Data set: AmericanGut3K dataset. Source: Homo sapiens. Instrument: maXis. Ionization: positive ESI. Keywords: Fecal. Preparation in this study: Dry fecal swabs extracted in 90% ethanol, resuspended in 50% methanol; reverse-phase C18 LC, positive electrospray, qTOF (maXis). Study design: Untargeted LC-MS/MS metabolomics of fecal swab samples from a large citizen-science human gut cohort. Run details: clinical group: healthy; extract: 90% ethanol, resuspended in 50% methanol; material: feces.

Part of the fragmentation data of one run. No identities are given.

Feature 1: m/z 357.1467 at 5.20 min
4-15% | 84.0477	129.0630	135.0775	171.0133	235.0287	241.0799	253.2196	257.1310	272.1003	273.1863	314.1610	315.1874	332.1916
above 50% of base peak | 357.1454

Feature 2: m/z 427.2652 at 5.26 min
4-15% | 95.0843	109.0987	131.1082	136.9307	145.1222	167.0456	169.1270	173.0214	175.1297	198.0512	201.0865	223.1651	247.1700	254.2493	256.1508	285.1898	365.2035	383.0014	383.1568	387.1525	412.2444	421.1275	424.1827	425.2503	427.2604
15-50% | 286.2436	408.2503
above 50% of base peak | 285.2440

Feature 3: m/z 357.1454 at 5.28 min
below 4% | 314.1780
4-15% | 91.0487	101.0600	119.0875	121.0966	145.1032	153.1230	173.1359	177.1677	195.1038	203.1379	210.9801	221.1462	276.1984	283.1565	287.0406	291.2375	315.1910	331.1880	332.1933	333.1790	339.2015	339.2561	355.2051
above 50% of base peak | 357.1474

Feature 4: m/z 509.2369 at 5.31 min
4-15% | 86.0952	134.1029	148.0550	171.0976	185.1333	189.1596	194.1173	211.0540	214.1298	246.9475	247.0625	247.1526	253.1314	275.0018	329.1684	389.1894	430.2893	449.2152	454.1660	466.2712	471.3430	474.3487	483.1711	506.3153	506.3419	507.2610
15-50% | 95.0857
above 50% of base peak | 509.2352

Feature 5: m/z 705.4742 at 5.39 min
4-15% | 87.0427	89.0602	133.0885	135.1208	185.1355	188.0989	201.1599	202.1741	211.8482	215.1773	225.1727	240.1794	247.1720	249.1763	307.2592	356.2742	371.1594	373.2773	374.2857	503.3195	551.8297	582.3015	590.5656	703.3553
15-50% | 337.2505	357.1452	358.2796
above 50% of base peak | 357.2785

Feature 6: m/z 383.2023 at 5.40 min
4-15% | 81.0696	125.0996	129.0528	147.0375	172.9532	185.1163	199.1645	233.1995	309.2201	323.1858	324.1729	365.3002	377.0417
15-50% | 207.1011
above 50% of base peak | 383.2040

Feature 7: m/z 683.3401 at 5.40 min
4-15% | 89.0576	118.0866	141.0898	169.1288	173.1305	183.0120	222.1154	269.2147	282.2033	323.2626	335.1660	354.1842	375.1497	388.2582	389.1385	411.6759	443.2431	465.7534	494.2709	559.9092	571.3422	577.3754	578.3190
15-50% | 358.1436	372.1645	681.3101
above 50% of base peak | 357.1487	371.1603

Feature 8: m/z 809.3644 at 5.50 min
4-15% | 131.0668	149.1283	169.0991	175.0701	175.0976	183.1156	189.1597	193.1235	195.1164	314.0943	317.1735	327.1894	346.7636	428.2513	499.1711	509.2544	568.2963	633.3167	686.3411	749.3738	789.4048	806.4113	806.4485
15-50% | 167.0839	642.3257	689.3145	749.3375
above 50% of base peak | 809.3635

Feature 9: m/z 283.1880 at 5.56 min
4-15% | 109.1042	111.0842	125.0941	145.1045	163.1438	164.1533	165.1670	185.1501	193.1552	195.1334	197.1941	206.1967	242.2802	246.9844	269.2703	276.8180
15-50% | 135.1167
above 50% of base peak | 283.1896

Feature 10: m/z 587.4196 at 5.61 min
below 4% | 177.1129
4-15% | 89.0596	133.0852	200.1733	570.3930
15-50% | 569.3889	587.4183
above 50% of base peak | 199.1694

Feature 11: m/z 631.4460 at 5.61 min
below 4% | 614.4202
4-15% | 89.0584	133.0866	200.1725	613.4154	631.4460
above 50% of base peak | 199.1692

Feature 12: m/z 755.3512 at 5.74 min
4-15% | 105.0725	117.0690	153.0691	173.1310	199.1505	257.1874	313.2253	393.2381	396.2247	453.2572	455.2387	558.2195	576.2775	620.5942	633.3187	635.3030	636.3089	696.3284	697.3160	731.3210	751.3645	751.4218	753.4885
15-50% | 133.0838	693.3464	695.3174
above 50% of base peak | 753.3708	755.3518

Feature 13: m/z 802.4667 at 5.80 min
below 4% | 209.1355	349.1799	350.2383	437.2637	487.2263	628.6288	677.6382	760.4296	799.1130
4-15% | 133.0876	194.1814	195.0106	287.1904	377.1992	415.2213	416.2239	419.1934	434.2334	478.2854	562.9624	696.8826	799.3759	799.5491	800.0154
15-50% | 313.2727	477.2824
above 50% of base peak | 433.2353	476.2746

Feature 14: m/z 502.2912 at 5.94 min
4-15% | 117.0687	120.9683	131.0878	133.1054	195.0094	228.1925	243.2093	279.2389	291.1648	385.1804	397.1732	416.1894	423.7342	433.1879	435.1702	442.2682	455.7155	456.2058	469.2702	484.3214	499.2760
15-50% | 339.2860	415.1842	441.2381	451.2008	460.2573
above 50% of base peak | 459.2469	502.2934

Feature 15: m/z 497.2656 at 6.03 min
4-15% | 97.0993	98.9871	119.0864	125.0479	146.0921	152.1227	160.0580	165.1648	173.0256	188.0314	242.2228	303.8553	336.6516	341.3018	377.2336	379.2570	381.1875	388.1526	397.1368	435.2419	446.2972	446.7956	494.2393	495.2424	495.3350
15-50% | 155.0088	437.2538
above 50% of base peak | 497.2715

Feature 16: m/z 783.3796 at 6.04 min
4-15% | 89.0574	134.1064	173.1362	177.1156	201.1209	221.1405	254.1398	318.1372	550.2828	600.3868	604.3135	661.3666	663.3275	724.3691	775.4890	779.3902	781.4913
15-50% | 145.1088	483.2707	541.3070	543.3003	663.3574	721.3687	722.3707	723.3575	780.3926
above 50% of base peak | 781.3964	783.3834

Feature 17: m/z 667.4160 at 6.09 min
4-15% | 656.4230
15-50% | 87.0464	131.0696	144.0782	221.1341	254.1449	287.1566	292.2510	293.1759	297.1754	307.2645	363.1544	404.9519	481.2484	495.2635	509.8285	589.4306	646.3721	659.7448	660.4131	661.4191	664.4091	665.7645
above 50% of base peak | 89.0596	133.0853	177.1097	665.4181	667.4094

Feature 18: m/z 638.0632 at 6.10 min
4-15% | 144.0749	232.1266	254.1469	311.1994	340.2134	356.2281	495.2604	575.3245	634.9152
15-50% | 121.0619	165.0900	177.1143	188.1041	209.1156	221.1355	243.1438	247.2065	291.2336	355.2334	630.3934	634.3824	635.4202	636.0763	636.4071
above 50% of base peak | 89.0601	133.0849	635.3291	638.0621

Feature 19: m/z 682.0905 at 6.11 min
4-15% | 85.1007	87.0422	124.0783	144.0763	165.0893	188.0996	199.1254	232.1356	243.1485	247.2078	254.1427	265.1584	283.1749	291.2304	309.1998	363.1786	674.4256	674.7504	679.4528
15-50% | 89.0583	133.0850	221.1395	676.0750	676.4072	680.0997	680.4379
above 50% of base peak | 177.1116	682.0872

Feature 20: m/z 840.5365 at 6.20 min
below 4% | 89.0598	133.0849	227.2014	228.2039	639.3566	836.5894	837.5850	838.5054	839.0046
4-15% | 837.4978	838.0026
above 50% of base peak | 840.5379

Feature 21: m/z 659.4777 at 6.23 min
below 4% | 177.1120
4-15% | 89.0594	133.0858	228.2045	641.4473	642.4515
15-50% | 659.4783
above 50% of base peak | 227.2011

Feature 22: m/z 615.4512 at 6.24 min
below 4% | 177.1118
4-15% | 89.0594	133.0859	598.4244
15-50% | 228.2045	597.4213	615.4514
above 50% of base peak | 227.2009

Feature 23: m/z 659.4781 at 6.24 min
below 4% | 177.1120	463.2518	642.4503
4-15% | 89.0595	133.0858	641.4475
15-50% | 228.2041	659.4777
above 50% of base peak | 227.2008

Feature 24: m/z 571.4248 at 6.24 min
below 4% | 177.1116
4-15% | 89.0590	133.0857	554.3984	571.4265
15-50% | 228.2043	553.3947
above 50% of base peak | 227.2009

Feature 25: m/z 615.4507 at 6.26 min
below 4% | 177.1123
4-15% | 89.0590	133.0857	598.4244
15-50% | 228.2040	597.4210	615.4509
above 50% of base peak | 227.2009

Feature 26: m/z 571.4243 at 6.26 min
4-15% | 89.0595	133.0857	553.3950	554.3986	571.4249
15-50% | 228.2040
above 50% of base peak | 227.2008

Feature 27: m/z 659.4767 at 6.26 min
below 4% | 177.1122
4-15% | 89.0593	133.0855	641.4476	642.4513
15-50% | 228.2041	659.4777
above 50% of base peak | 227.2007

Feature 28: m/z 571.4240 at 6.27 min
below 4% | 89.0588	177.1121
4-15% | 133.0851	554.3978	571.4238
15-50% | 228.2043	553.3951
above 50% of base peak | 227.2007

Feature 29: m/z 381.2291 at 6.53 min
below 4% | 95.0806	124.1196	126.1693	132.0883	133.0942	139.1108	177.1623	213.1671	219.0400	245.2318	259.2423	263.2380	265.1658	318.9426	363.3057	363.3509	365.2486	377.7682
4-15% | 89.0623	109.0997	121.1012	123.1187	195.1185	321.1964	379.2578
15-50% | 179.1823
above 50% of base peak | 381.2241

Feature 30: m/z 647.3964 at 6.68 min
below 4% | 107.0850	135.1178	147.1141	161.1254	166.0953	175.1443	176.1503	213.1707	215.1799	227.1955	247.2511	291.2322	347.2281	405.2949	465.3276	466.3243	525.3423	585.3543	591.2999	606.4092	644.3752	645.3524	645.8778
4-15% | 133.0859	285.2601	644.4074	645.4153
above 50% of base peak | 647.3959
